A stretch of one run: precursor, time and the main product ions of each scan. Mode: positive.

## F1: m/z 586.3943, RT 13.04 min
299.2438 5
431.3264 12
470.1511 5
487.3891 81
523.4231 6
525.2391 31
526.3659 100
527.3515 35
528.4301 12
530.5582 6
531.3056 6
544.3771 7
545.2974 26
547.3082 19
551.3968 14
567.5376 9
568.4665 27
569.4227 82

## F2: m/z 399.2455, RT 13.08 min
98.9829 25
101.0584 4
101.0947 24
111.0423 5
124.9980 11
143.0083 35
199.0698 100
243.0952 3
287.0631 4
299.1576 11
343.1247 8

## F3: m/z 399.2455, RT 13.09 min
125.0318 5
185.0078 5
199.0137 4
226.0838 4
251.1838 3
255.1093 5
299.2362 100
300.1587 45
341.2707 15
343.0864 17
354.3448 5
358.7706 5
381.2599 9
382.2699 6

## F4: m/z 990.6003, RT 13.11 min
448.5448 38
503.2448 59
531.2313 33
628.4503 42
641.5219 58
664.5050 64
692.3930 48
769.7701 39
788.4316 63
844.0602 78
871.2169 38
872.5947 44
899.5311 38
903.5529 44
904.4335 39
947.3690 43
968.9421 35
972.2142 100

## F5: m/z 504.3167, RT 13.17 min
320.1078 5
375.1667 39
376.1697 100
431.2270 15
432.2312 72
488.2934 23

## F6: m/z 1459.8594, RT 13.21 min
685.4590 35
772.3148 10
870.5421 47
972.4388 31
1111.1519 30
1116.4871 54
1169.6626 100
1297.0060 78
1340.6555 51
1378.8713 28
1436.0419 62
1442.2064 40
1444.1927 40
1454.7328 28

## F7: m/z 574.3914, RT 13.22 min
319.1010 8
339.0915 3
375.1664 100
431.2269 41
487.2917 4
517.2035 8
518.2051 5
557.1573 5

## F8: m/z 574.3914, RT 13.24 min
396.3954 4
431.3012 11
487.3404 100
488.3689 6
514.9501 4
516.3043 7
517.2830 4
518.6809 6
528.5709 3
539.5562 8
556.5346 19
557.3458 39

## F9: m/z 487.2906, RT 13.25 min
319.1047 20
375.1665 100
431.2279 16

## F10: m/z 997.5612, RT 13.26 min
106.8786 3
166.9499 3
375.1534 6
431.2170 4
432.2222 6
509.2708 58
510.2740 100
511.2779 61
531.2566 6
716.4347 3
845.9870 4
918.2998 3

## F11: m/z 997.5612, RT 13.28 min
509.3003 55
510.2690 100
511.2638 58

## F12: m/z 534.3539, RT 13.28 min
320.1071 6
321.1092 3
375.1634 25
376.1700 90
377.1729 100
431.2248 4
432.2311 39
433.2345 87
488.2966 4
489.2961 29
534.3545 3

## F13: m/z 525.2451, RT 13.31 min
94.9363 2
142.9980 2
184.0691 4
228.7851 2
262.8382 2
313.9141 3
325.1398 2
332.2792 2
336.3007 2
337.0204 5
350.9677 2
393.1743 24
403.7657 2
405.3050 3
479.0819 2
525.2488 100

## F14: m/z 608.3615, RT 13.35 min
390.2523 7
409.3472 6
440.2475 8
455.2963 8
514.1525 6
545.2479 8
549.1247 52
550.3221 39
551.5812 31
552.5184 14
553.2336 19
563.2388 13
572.3271 8
586.3267 8
590.6097 8
591.3373 32
592.3295 11
608.3563 100

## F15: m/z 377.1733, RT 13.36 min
119.0840 3
263.0427 7
264.0464 23
265.0486 32
319.1042 4
320.1080 37
321.1107 100
377.1728 80

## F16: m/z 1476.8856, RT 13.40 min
752.3330 64
991.0182 84
1104.8770 32
1176.4766 22
1223.2168 68
1253.7025 31
1363.8062 63
1375.7295 51
1387.5371 17
1393.1454 46
1444.9166 78
1459.6582 59
1460.5646 100
1473.1863 74
1475.1860 24

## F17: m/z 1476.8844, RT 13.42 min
468.8654 19
504.9905 7
531.3567 48
601.4190 24
869.4562 10
872.2277 35
899.6492 59
991.2640 82
1128.6387 50
1151.6769 21
1183.4961 44
1395.1104 28
1413.4025 68
1414.7291 39
1423.0581 28
1459.7461 100

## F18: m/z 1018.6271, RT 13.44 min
531.2550 100
532.3165 88
958.6609 3
1001.4709 4
1018.6249 20

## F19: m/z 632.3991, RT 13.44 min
95.0847 7
97.0848 5
98.8641 6
128.1051 100
146.1156 27
146.9090 5
183.9197 6
235.9706 6
271.0257 5
353.9384 6
375.1375 8
426.3541 6
547.2310 16
561.2267 8
563.9200 6
572.1862 10
573.1804 9
601.6273 5

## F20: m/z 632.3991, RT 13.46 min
145.9960 40
293.1221 6
342.1788 4
447.2514 7
488.5401 4
545.3827 6
547.3178 13
549.6271 7
560.2161 5
571.2582 5
572.3449 16
574.3226 22
576.2112 6
586.8666 6
591.3196 10
597.1081 6
614.4115 100
615.3378 23

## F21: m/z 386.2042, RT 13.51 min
159.0780 29
187.1088 12
187.1453 3
215.1396 100
257.0532 8
313.1153 76

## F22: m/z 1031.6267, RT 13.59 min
531.4045 10
545.2682 7
918.4009 5
919.3494 8
956.1973 3
957.3496 5
958.6320 3
971.3807 4
973.2689 9
974.4871 47
975.4674 100
976.4561 27
977.0641 5
1013.5564 12
1014.8361 5
1031.6246 35

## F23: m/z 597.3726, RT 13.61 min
224.0858 30
541.2643 100
542.2328 50
570.2626 13
578.8786 8

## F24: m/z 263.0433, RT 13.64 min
97.1057 10
149.1868 49
163.1466 29
165.0194 8
167.1513 13
175.0132 6
183.0254 11
191.0475 14
193.1393 5
220.2731 6
244.2964 9
245.2645 100

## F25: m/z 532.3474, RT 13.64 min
320.1098 3
375.1664 47
376.1701 100
431.2277 24
432.2313 91
488.2931 41

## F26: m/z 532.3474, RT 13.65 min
431.2869 7
432.2739 19
487.3483 19
488.3102 100
488.9664 5
532.3431 4

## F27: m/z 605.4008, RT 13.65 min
93.0685 9
95.0843 100
97.0999 39
107.0842 12
109.0997 66
111.1154 29
118.0844 14
121.0994 41
123.1151 33
135.1149 34
137.1307 12
149.1302 21
151.1457 9
165.1612 10
247.2391 13
265.2485 27
549.1610 20
563.2161 30

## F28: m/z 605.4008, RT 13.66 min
149.0182 6
249.2833 22
267.2789 55
363.2900 9
369.4482 9
431.4048 7
473.2818 10
488.4306 8
529.2387 16
531.7501 40
545.1979 31
546.2971 33
547.4127 24
548.2911 10
549.3143 100
550.4551 12
562.2440 56
588.2944 8

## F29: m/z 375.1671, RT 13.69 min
263.0431 46
319.1047 100
375.1666 58

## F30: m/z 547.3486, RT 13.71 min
432.3790 3
475.0316 6
487.2993 100
488.3484 6
529.3008 5
530.3939 3
531.2640 4
538.6153 24

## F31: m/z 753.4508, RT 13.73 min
211.0689 8
267.1293 100
487.3885 5
693.3551 5
735.5876 19
736.5563 11

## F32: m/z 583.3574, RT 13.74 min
92.0605 4
97.0746 59
104.8934 5
191.8878 5
210.9519 4
248.9929 4
257.9865 5
263.0337 12
269.2888 5
345.0224 4
375.1499 6
375.9546 5
427.0558 4
431.2066 6
458.0084 5
495.0500 4
525.2441 100
543.2426 24

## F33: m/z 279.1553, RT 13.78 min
95.0843 5
109.0997 5
149.0211 100

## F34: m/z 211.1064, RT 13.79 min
91.0530 32
95.0843 7
98.9829 100
105.0682 5
109.0995 7
123.1161 4
137.1059 5
151.1101 5
165.1250 3
165.1615 3
168.1358 4
183.0775 6
193.1196 5
193.1571 4
211.1076 21

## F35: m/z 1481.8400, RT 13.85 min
870.5492 19
907.5771 11
973.5389 7
995.7163 100
996.4822 13
1124.7731 10
1193.3744 8
1199.6770 3
1318.8372 7
1341.7515 6
1409.9622 6
1424.7964 4
1439.4207 8
1445.8566 10
1461.7358 14
1472.4882 6

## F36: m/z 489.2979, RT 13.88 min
319.1022 7
320.1076 18
321.1104 18
375.1656 14
376.1700 58
377.1722 100
431.2198 4
433.2359 8

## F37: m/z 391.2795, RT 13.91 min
149.0210 100
335.0977 13

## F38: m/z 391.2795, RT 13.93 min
148.9773 80
167.0504 28
261.0413 35
279.1984 100
280.1046 3
335.1393 58
336.1931 4
373.2967 9
374.2621 3

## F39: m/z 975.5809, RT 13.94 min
319.1044 11
320.1087 8
375.1665 95
376.1705 100
377.1722 32
431.2268 36
432.2316 44
433.2340 19
487.2884 5
488.2936 9

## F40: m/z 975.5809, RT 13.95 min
263.0571 5
319.0982 8
320.1736 7
375.1878 45
376.1893 47
377.1933 20
431.2200 33
432.2631 45
433.2653 17
487.3411 54
488.3499 100
489.3260 50

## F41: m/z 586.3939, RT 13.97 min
326.2935 3
431.2708 7
487.3665 80
511.5987 5
525.3926 64
526.3247 100
527.2811 19
528.3972 5
529.3013 6
530.2791 9
531.4719 4
544.4308 7
545.2786 45
551.6509 5
563.2406 5
568.4919 55
569.4583 38
578.0081 3

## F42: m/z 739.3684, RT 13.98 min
153.0347 37
230.9561 36
283.0669 61
441.1410 51
475.8766 42
509.3940 48
525.5669 39
540.2245 39
547.1314 35
621.5441 55
641.6028 90
673.7212 43
679.1224 98
695.2032 40
704.4854 42
721.0660 100
722.0925 77
724.7241 51

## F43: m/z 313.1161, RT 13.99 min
91.0531 23
105.0322 9
107.0477 10
117.0683 31
131.0474 5
131.0838 5
142.1570 32
145.0991 5
159.0782 41
172.1672 37
181.0984 6
187.1090 15
187.1454 8
207.1139 5
215.1398 100
217.0978 13
295.1439 6
313.1167 8

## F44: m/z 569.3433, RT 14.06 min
133.0838 7
457.1577 4
475.1591 4
510.2738 19
511.2775 100
513.2175 9
531.2260 14

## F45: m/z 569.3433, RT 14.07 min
330.8036 4
509.3064 6
510.4434 10
511.3768 100
513.2832 29
514.2531 4
551.4304 16
552.2542 8
560.5106 66

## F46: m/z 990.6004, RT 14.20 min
366.1290 53
503.2314 65
504.2490 75
532.4493 70
703.8104 35
726.3783 50
733.6976 41
772.4673 90
799.3208 54
847.4904 79
850.6379 71
890.6467 33
898.0149 32
904.3995 49
954.6570 35
961.0541 62
972.4196 79
973.6335 100

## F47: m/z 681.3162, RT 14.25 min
194.9792 100
465.4378 12
468.4990 11
480.9877 21
506.2934 17
509.4439 17
531.3403 10
541.1942 24
547.1202 28
556.3611 16
565.3603 34
591.5347 16
593.4268 15
623.2900 9
625.3943 11
637.2864 10
654.2798 12
663.3931 77

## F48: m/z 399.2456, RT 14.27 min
98.9829 19
101.0947 20
111.0424 3
124.9980 9
143.0083 32
199.0698 100
243.0953 4
299.1571 15

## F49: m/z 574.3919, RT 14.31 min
374.9330 3
389.2716 3
403.1894 4
431.1929 15
487.3098 100
488.2352 4
500.3461 4
516.3411 7
529.4448 4
530.4124 6
547.0680 20
556.4948 8
557.3988 17

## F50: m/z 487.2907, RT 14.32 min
319.1047 19
375.1667 100
431.2282 14

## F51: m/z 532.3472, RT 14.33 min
319.1028 4
375.1663 100
431.2276 82
487.2891 30
532.3453 5

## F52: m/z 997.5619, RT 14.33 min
244.0059 3
375.1529 10
376.1572 5
509.2706 56
510.2739 100
511.2772 60

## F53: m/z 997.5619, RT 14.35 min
509.2828 56
510.2876 100
511.2705 63

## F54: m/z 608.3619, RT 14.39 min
122.0794 100
133.0839 31
165.0178 7
181.0650 9
183.0809 7
230.8052 9
296.6771 9
309.2760 16
391.0905 9
457.1866 7
460.7115 9
522.2882 7
549.2056 13
550.2147 48
552.1200 10
566.2297 10
568.2199 14
591.2162 10

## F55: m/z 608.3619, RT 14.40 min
237.1360 5
268.3008 9
497.1956 7
518.4556 17
528.5654 18
532.3626 4
536.4899 11
545.3103 9
548.4726 16
549.3542 100
550.3041 19
551.3179 59
552.3580 23
555.9998 5
562.6178 6
565.6201 22
581.5328 8
591.4518 59

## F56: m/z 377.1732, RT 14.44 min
119.0838 3
263.0426 15
264.0464 48
265.0486 61
319.1035 3
320.1082 34
321.1107 100
377.1728 40

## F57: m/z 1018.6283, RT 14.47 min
413.9730 5
531.2989 96
532.2804 100
533.0468 3
692.2975 5
873.9049 3
931.6194 5
933.2949 3
958.2878 3
1000.2992 3
1018.6293 33

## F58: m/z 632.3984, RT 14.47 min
95.0839 7
128.1051 100
130.8823 5
146.1153 48
179.8738 5
205.1779 6
264.2076 5
315.6667 5
375.1511 9
473.1036 5
531.2432 7
547.2242 15
561.2220 14
572.1802 11
582.2787 5

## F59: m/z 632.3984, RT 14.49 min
146.1747 33
175.2012 4
390.2929 3
534.5682 3
547.2514 6
560.2662 3
572.3306 15
574.3558 6
576.2178 3
588.2542 4
614.3851 100
615.5433 31

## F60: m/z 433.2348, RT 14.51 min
321.0155 16
322.9293 11
376.1545 35
377.1608 100

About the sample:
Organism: Homo sapiens
Mass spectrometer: LTQ Orbitrap Velos
Method: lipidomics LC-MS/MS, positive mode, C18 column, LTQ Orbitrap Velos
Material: cultured lung cells, lipid extract
Strain: Calu-3
Extract: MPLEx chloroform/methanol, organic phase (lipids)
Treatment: pandemic H1N1 influenza virus (Cal04)
Time: 48 h
Project: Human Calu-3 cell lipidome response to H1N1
